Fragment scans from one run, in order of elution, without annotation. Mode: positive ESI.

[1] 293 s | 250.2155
81.0666 4
148.0425 6
158.9282 6
172.1223 9
199.0036 6
206.0354 7
207.9697 5
211.0129 6
225.8903 9
225.9733 10
226.0457 7
226.8942 6
227.9399 6
250.2157 100

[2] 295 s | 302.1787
85.0998 24
86.0989 31
118.9205 30
125.0023 59
181.0328 46
184.0763 100
240.0869 53
241.8467 37
247.9161 31
280.9102 31
282.1626 36
291.1693 27
292.2013 29
299.6710 58

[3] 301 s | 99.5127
87.0051 100
87.9795 20
88.0057 61
88.1252 13
89.0016 25
96.0097 75
97.0084 57

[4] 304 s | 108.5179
87.0036 100
96.0106 46
99.0099 57
106.0160 36

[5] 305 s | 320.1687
104.1046 28
125.0015 28
154.9449 25
184.0742 62
192.9134 23
234.9590 25
240.1004 29
269.0099 32
272.9959 23
299.6724 100
309.1457 25
310.1575 46
312.2190 24
314.0296 23

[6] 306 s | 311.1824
95.0874 32
184.0734 100
199.9378 35
214.9379 28
240.1026 47
256.0010 33
267.2705 44
270.9557 26
274.0207 39
276.0251 28
291.1782 60
299.6756 33
308.6660 65
309.1645 34

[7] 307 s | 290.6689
118.9156 56
124.9942 46
140.9199 47
163.0155 41
167.0534 42
167.1018 47
178.0493 47
184.0730 64
198.0480 61
198.9704 58
216.9783 51
267.2653 56
275.1148 54
282.1650 100

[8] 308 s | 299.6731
86.0943 20
104.1105 33
149.0164 24
167.0436 16
172.9496 16
184.0719 68
190.9642 20
198.9669 36
228.9763 18
233.9058 14
240.1003 21
241.2547 18
291.1662 58
299.6743 100

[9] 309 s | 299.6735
85.1012 100
104.1101 83
141.0282 47
148.0410 45
170.0653 62
176.9439 44
184.0744 100
199.0221 44
251.9147 56
258.8912 45
270.0164 47
282.1696 45
290.9241 45
291.1686 66

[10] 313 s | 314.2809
95.0827 14
97.0894 7
128.1047 9
149.0615 10
190.9895 7
205.9898 8
210.2205 8
219.2082 11
240.1055 14
253.0643 9
254.2480 100
255.2510 13
256.2666 8
258.0295 8

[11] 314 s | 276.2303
81.0706 4
86.0642 5
95.0863 4
151.9539 5
165.0219 4
213.9219 4
220.9060 6
223.1542 7
248.9971 4
254.9090 4
257.2097 4
261.2150 7
269.9501 6
276.2331 100

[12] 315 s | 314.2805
89.0303 10
114.0844 10
139.1158 12
142.1338 10
176.8589 10
212.2545 12
237.2232 12
238.2306 11
250.9022 11
254.2511 100
264.8086 11
273.7077 10
292.8396 11
310.2079 9

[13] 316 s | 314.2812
137.1324 10
143.9779 11
149.0607 12
157.0026 13
195.0125 15
222.8831 10
253.2866 9
254.2520 100
255.0256 10
255.2482 10
261.0177 9
278.9049 10
291.8677 13
292.8820 9

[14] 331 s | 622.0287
186.9360 13
206.9711 11
269.9388 14
289.9450 13
331.9573 11
372.0581 13
398.6711 15
436.7870 13
460.7654 12
540.0083 16
553.5558 13
618.3928 13
619.3776 26
622.0325 100

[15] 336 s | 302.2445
97.0685 9
135.1155 10
186.8734 14
194.9628 8
241.9711 9
242.2464 15
242.8618 10
262.8302 8
280.8357 9
280.9554 11
284.8339 13
288.9543 12
300.2960 11
302.2431 100

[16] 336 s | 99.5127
88.0198 10
91.5080 13
97.0096 100
99.5151 10

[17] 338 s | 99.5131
76.9322 7
87.0066 9
87.0645 7
88.0039 23
88.0248 17
97.0089 100

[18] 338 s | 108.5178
81.5062 11
86.0041 10
86.4989 10
87.0046 18
96.5124 23
98.5125 100
98.5538 6
98.7178 6
98.7498 5
99.5121 33
104.0342 18
108.5194 36

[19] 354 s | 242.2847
115.9608 11
120.9431 6
173.0823 6
187.9940 10
189.8756 6
189.9872 6
198.1064 6
202.9005 5
203.8929 7
206.1232 11
226.8891 7
232.0635 6
235.8936 6
242.2871 100

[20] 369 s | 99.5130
87.0054 9
88.0063 30
89.0013 15
97.0103 100
97.0855 16
98.0091 28

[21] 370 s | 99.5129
88.0080 18
89.0037 30
92.9469 17
96.0077 58
97.0103 100

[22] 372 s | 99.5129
87.0970 6
88.0021 32
97.0090 100
98.0070 26

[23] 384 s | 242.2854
133.9743 50
167.0278 54
174.9052 38
199.1438 100
222.9473 58
228.8928 30
236.8790 40
237.9383 70
238.9156 44
239.9173 52

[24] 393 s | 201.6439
100.1108 14
117.0463 18
155.9715 14
158.9621 16
169.8331 19
169.9409 17
174.0434 14
177.9742 16
178.8352 21
179.1340 64
188.1350 42
190.1372 100
193.0066 18
197.1167 18

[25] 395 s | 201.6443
114.9710 41
125.0980 28
153.0819 40
170.8567 31
178.7801 32
178.8543 33
178.9559 28
179.1290 100
187.8049 33
188.1294 48
190.1348 68
190.9450 31
197.1371 33
199.1357 68

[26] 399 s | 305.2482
109.1047 11
117.0675 14
121.1032 13
133.0993 23
135.1171 13
137.1322 13
177.1592 15
192.9160 11
193.1244 17
220.9052 14
243.9214 13
287.2358 21
303.2020 13
305.2509 100

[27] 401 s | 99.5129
82.0178 18
87.0043 18
88.0044 17
88.0229 12
92.9466 17
96.0096 46
97.0109 100

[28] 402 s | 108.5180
87.0041 78
88.0075 20
95.0150 35
96.0101 100
98.0144 36
99.0141 21
100.9410 21

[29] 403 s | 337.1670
140.9823 16
157.0158 24
161.9876 13
167.0005 30
183.0484 14
189.0067 41
190.0049 20
199.1527 13
203.0107 12
225.0370 16
239.0607 13
301.8263 15
335.1700 12
337.1657 100

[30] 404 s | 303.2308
91.0437 8
142.0784 8
153.0909 6
185.1318 18
187.1692 8
189.0953 8
192.9082 8
221.1502 12
230.0641 7
235.1657 8
243.9219 8
267.2249 8
283.8095 13
303.2336 100

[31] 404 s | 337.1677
140.9838 14
152.9942 13
157.0166 19
167.0050 12
174.9882 27
179.0370 14
183.0364 11
189.0050 21
191.0000 16
203.0214 12
225.0531 11
310.8500 11
335.1763 11
337.1678 100

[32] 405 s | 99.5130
79.0009 20
87.0040 21
88.0075 24
90.9479 11
97.0091 100
98.0078 28

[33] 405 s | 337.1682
153.0219 12
170.9926 16
184.9893 8
186.9797 10
189.0062 24
191.0331 9
203.0171 12
217.0348 10
225.0460 13
226.0507 10
239.0648 13
241.0689 8
335.1572 14
337.1655 100

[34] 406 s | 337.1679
131.0020 6
140.9870 8
142.9986 7
153.0226 9
164.9969 7
167.0375 6
169.0125 8
174.9924 7
189.0045 23
190.9985 7
203.0162 7
212.9981 6
335.1594 9
337.1676 100

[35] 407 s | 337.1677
130.9995 10
149.0136 14
157.0166 10
167.0030 12
167.0376 10
174.9914 23
189.0101 32
191.0040 15
215.0228 12
225.0442 9
227.0367 9
265.0793 10
335.1630 14
337.1664 100

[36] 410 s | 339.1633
140.9822 11
154.9947 12
167.0200 11
169.0311 10
174.9922 15
189.0023 13
203.0251 12
211.0320 19
245.0635 12
253.0542 10
337.1109 24
337.1685 100
337.2315 13
339.1664 26

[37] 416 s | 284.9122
115.0381 70
115.9681 46
192.8733 64
233.9002 91
240.8815 46
243.8867 75
248.2444 73
251.9152 75
255.8012 59
256.8934 46
261.8616 57
261.8943 82
279.9061 93
283.2856 100

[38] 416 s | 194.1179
79.0558 12
122.0661 12
129.0280 15
135.0472 25
151.9437 12
169.9613 13
170.9428 5
174.8976 9
194.1198 100

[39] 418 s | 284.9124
220.8646 33
228.8931 41
231.9005 57
233.8986 41
238.8822 49
242.2817 28
251.9156 28
258.8795 28
259.8912 31
260.8919 31
261.8948 50
262.9017 28
279.9059 100
281.9095 38

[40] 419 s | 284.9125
126.0955 42
135.9647 39
202.8873 35
214.1612 56
215.8894 49
217.8920 43
228.8995 48
233.8947 38
243.8846 70
246.9097 77
259.8926 51
261.8975 100
279.8999 47
281.8967 66

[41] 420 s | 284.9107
101.0573 28
135.9707 28
169.9323 31
189.9133 30
192.9088 41
194.9001 41
228.8925 51
233.9049 40
251.9118 61
259.8917 38
261.8940 100
263.8908 58
279.9125 37
283.2835 45

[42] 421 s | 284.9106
83.0887 57
200.8765 45
220.8673 70
228.8945 84
231.8657 54
233.9013 100
236.8801 62
238.8717 65
242.2790 59
251.9189 72
261.8970 80
262.9036 68
279.9139 84
283.2796 80

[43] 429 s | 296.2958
93.0711 9
95.0810 11
114.0910 9
198.0327 12
233.9044 15
234.2042 9
251.9110 23
254.9003 10
255.9046 11
256.2602 16
256.9233 14
258.2827 13
279.2495 15
296.2982 100

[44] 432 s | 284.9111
116.9705 55
176.1953 51
192.8733 63
195.1687 46
208.8878 57
218.8627 53
220.8689 79
230.8678 66
233.9021 62
238.8828 92
242.2517 62
243.2431 47
261.8957 100
279.9067 54

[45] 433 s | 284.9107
83.0512 30
226.8936 48
230.8961 29
233.9034 32
242.2490 85
251.9089 31
254.8877 33
256.8940 42
258.8939 41
261.8967 32
262.9006 46
263.8983 34
279.9062 100
283.2247 29

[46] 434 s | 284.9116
118.9712 13
233.9035 27
238.8789 22
241.0548 14
242.2487 30
243.8760 29
251.8935 18
260.8972 17
261.8937 100
262.8931 25
279.9028 43
280.8982 15
281.8914 19
281.9084 20

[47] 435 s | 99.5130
88.0057 31
88.9986 12
91.0076 11
92.9016 17
94.9543 8
97.0089 100
98.0074 8

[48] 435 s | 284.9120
153.1280 23
193.2054 29
205.1378 24
207.8723 25
208.8932 23
210.8918 26
212.8762 23
231.9044 58
233.9458 29
237.8781 28
242.1355 33
242.2529 65
261.9017 100
282.2877 28

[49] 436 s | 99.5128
88.9999 47
96.0105 24
97.0113 100

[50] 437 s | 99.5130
95.9870 28
96.0727 16
97.0098 100
98.0104 46

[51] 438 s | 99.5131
74.9395 32
78.9980 26
84.8911 34
87.0057 25
88.0067 75
88.0244 31
89.0025 26
97.0080 100

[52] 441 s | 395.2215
157.0237 19
174.9877 32
185.0107 32
189.0040 57
331.1822 52
333.8340 25
349.1876 36
351.1853 20
367.2008 88
369.1962 32
370.2079 27
372.2083 100
374.2015 28
395.2243 23

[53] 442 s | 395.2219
174.9906 56
177.0011 16
184.9854 13
185.0132 13
186.9847 13
189.0068 14
191.0102 13
209.0788 20
331.1732 13
347.1888 13
349.1858 31
350.1913 12
367.2007 100
372.2049 41

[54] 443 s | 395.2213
116.9735 27
145.0170 24
158.9766 19
158.9943 19
174.9910 30
188.9935 22
193.0195 17
349.1840 25
350.2003 22
351.1854 24
367.2011 91
369.1928 24
372.2049 100
390.2134 22

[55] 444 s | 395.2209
131.0016 16
157.0169 23
191.0180 23
193.0256 17
313.1705 20
327.1631 16
331.1788 50
332.1782 21
349.1900 44
351.1855 22
367.2040 100
372.2051 94
373.2071 21
374.2026 25

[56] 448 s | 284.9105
101.0607 30
116.9722 49
192.8794 31
220.8665 44
226.8900 42
233.9005 67
243.8913 60
251.9063 69
253.9303 32
261.8654 32
261.8918 100
263.8845 55
264.8877 28
283.2357 31

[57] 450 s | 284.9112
210.8871 80
210.9255 59
213.9474 48
228.2225 43
228.8933 42
233.8997 51
236.9234 48
238.8794 64
240.8515 64
256.8848 100
261.8866 49
263.8904 49
279.9064 97
280.0160 49

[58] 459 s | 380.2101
128.9853 21
167.0105 30
174.9904 43
185.0158 55
187.0078 27
189.0063 60
199.0276 21
243.0654 27
337.1747 22
339.1823 79
341.1974 25
355.1907 32
357.1913 100
380.2112 19

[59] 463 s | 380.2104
143.0114 15
167.0145 14
177.0307 21
185.0112 21
189.0083 39
191.0002 30
199.0261 20
247.2501 16
306.1870 15
339.1886 34
339.2184 19
341.1866 18
357.1915 100
358.1737 15

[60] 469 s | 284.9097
115.9657 20
210.8578 21
217.8849 26
228.8948 50
230.8698 21
230.8899 23
233.8978 23
241.2138 30
252.8933 27
261.8952 66
263.0723 21
263.8700 26
279.9075 100
280.9282 33

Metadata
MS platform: maXis
Preparation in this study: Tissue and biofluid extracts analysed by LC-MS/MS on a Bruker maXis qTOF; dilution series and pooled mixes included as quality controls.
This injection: run type: pooled QC
Title: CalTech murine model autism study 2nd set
